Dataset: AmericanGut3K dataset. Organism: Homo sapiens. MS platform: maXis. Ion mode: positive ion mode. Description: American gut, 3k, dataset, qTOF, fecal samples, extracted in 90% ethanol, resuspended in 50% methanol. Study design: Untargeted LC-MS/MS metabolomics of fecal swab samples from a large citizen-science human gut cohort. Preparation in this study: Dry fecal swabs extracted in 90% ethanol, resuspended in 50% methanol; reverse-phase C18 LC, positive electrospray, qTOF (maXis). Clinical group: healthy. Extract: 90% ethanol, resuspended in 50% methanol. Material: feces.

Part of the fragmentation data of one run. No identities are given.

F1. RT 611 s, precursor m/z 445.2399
177.1279/5
225.0447/7
287.7786/9
307.1471/6
342.1978/6
399.2372/29
443.2507/7
443.2951/37
443.3391/17
445.2454/100

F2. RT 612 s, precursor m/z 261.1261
90.9792/100
220.1320/87

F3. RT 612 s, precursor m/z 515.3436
178.1133/30
251.0056/33
295.1865/46
363.7903/29
389.2341/30
411.2713/30
469.3185/62
512.3613/33
513.3344/46
513.3912/100

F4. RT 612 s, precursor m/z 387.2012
249.0740/4
303.7024/5
317.2024/4
341.1854/6
343.1118/6
347.0049/4
359.2058/5
385.2596/24
385.3095/5
387.2016/100

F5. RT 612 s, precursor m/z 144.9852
116.9725/4
121.9664/100
131.9618/25
144.9816/30

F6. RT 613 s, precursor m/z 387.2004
80.9499/4
147.1192/4
283.1576/6
304.9900/7
307.9476/4
341.1916/9
350.1962/6
385.1437/5
385.2586/16
387.2002/100

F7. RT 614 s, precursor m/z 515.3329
133.0224/75
212.2148/49
230.2242/41
256.2697/53
376.1895/36
393.8296/68
489.8045/68
496.3738/36
513.3375/100
513.3735/68

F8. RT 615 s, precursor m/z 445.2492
90.9729/15
175.1073/22
189.0201/23
353.2355/31
399.2386/37
400.2448/19
400.9518/20
443.0499/20
443.3008/100
443.3370/64

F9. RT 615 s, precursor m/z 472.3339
97.1023/15
186.8934/10
266.7948/23
293.1370/14
405.0250/13
425.2961/13
427.2575/15
470.1727/9
470.4785/13
472.3320/100

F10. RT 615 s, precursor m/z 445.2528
126.0323/17
267.1806/29
341.1922/13
359.9799/9
375.1135/8
397.1638/13
399.2477/50
443.2971/100

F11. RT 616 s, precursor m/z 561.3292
124.0892/6
168.1152/5
282.2738/7
384.2133/4
401.2551/4
513.3984/5
515.3156/10
559.3862/67
559.5173/11
561.3276/100

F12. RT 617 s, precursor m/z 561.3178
282.2812/9
458.2829/7
484.2698/7
515.2910/6
516.3276/7
559.3024/6
559.3802/100
559.5194/26
559.5712/6
561.3250/95

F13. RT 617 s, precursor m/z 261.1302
259.1002/5
261.1306/100

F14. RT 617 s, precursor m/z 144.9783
99.2740/6
121.9667/100
131.9623/18

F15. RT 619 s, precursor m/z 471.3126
90.9758/57
259.2029/51
425.3304/100
457.2909/81
468.4432/54
469.3145/97
469.3937/70

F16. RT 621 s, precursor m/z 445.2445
80.9515/4
190.9076/4
205.1430/4
213.1087/3
353.2340/4
399.2487/4
418.6788/4
443.3013/14
443.3349/24
445.2422/100

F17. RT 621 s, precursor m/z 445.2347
218.9240/4
320.1860/4
341.1902/5
353.2318/4
399.2300/11
400.2152/4
443.2162/4
443.2490/4
443.3373/21
445.2414/100

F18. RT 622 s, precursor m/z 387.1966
80.9495/8
266.9993/5
283.1533/4
304.9794/6
339.2604/6
341.1952/7
345.1794/6
385.2579/11
385.2929/21
387.1994/100

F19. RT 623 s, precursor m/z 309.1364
107.9711/50
184.8962/67
227.1532/100
270.2856/53
289.1862/78

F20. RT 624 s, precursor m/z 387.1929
168.0714/33
283.1568/22
315.9482/35
340.3588/27
341.1956/59
357.2685/38
359.0526/33
385.2527/100
385.2874/49

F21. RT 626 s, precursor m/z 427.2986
90.9749/4
256.1769/6
368.7964/8
378.1759/4
425.1801/10
425.2229/5
425.2820/8
425.4011/9
427.3027/100

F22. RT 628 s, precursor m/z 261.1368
90.9762/50
147.9717/100
159.0868/68
164.0829/45
215.0520/48

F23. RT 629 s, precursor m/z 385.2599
83.0871/33
111.1183/29
125.0059/51
303.1182/28
303.1895/31
338.3477/43
339.0045/33
383.2741/100

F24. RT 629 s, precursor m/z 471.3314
90.9793/5
251.0450/4
253.1031/4
304.9705/5
409.1941/5
424.3583/4
427.2779/5
468.3378/4
468.5395/5
471.3341/100
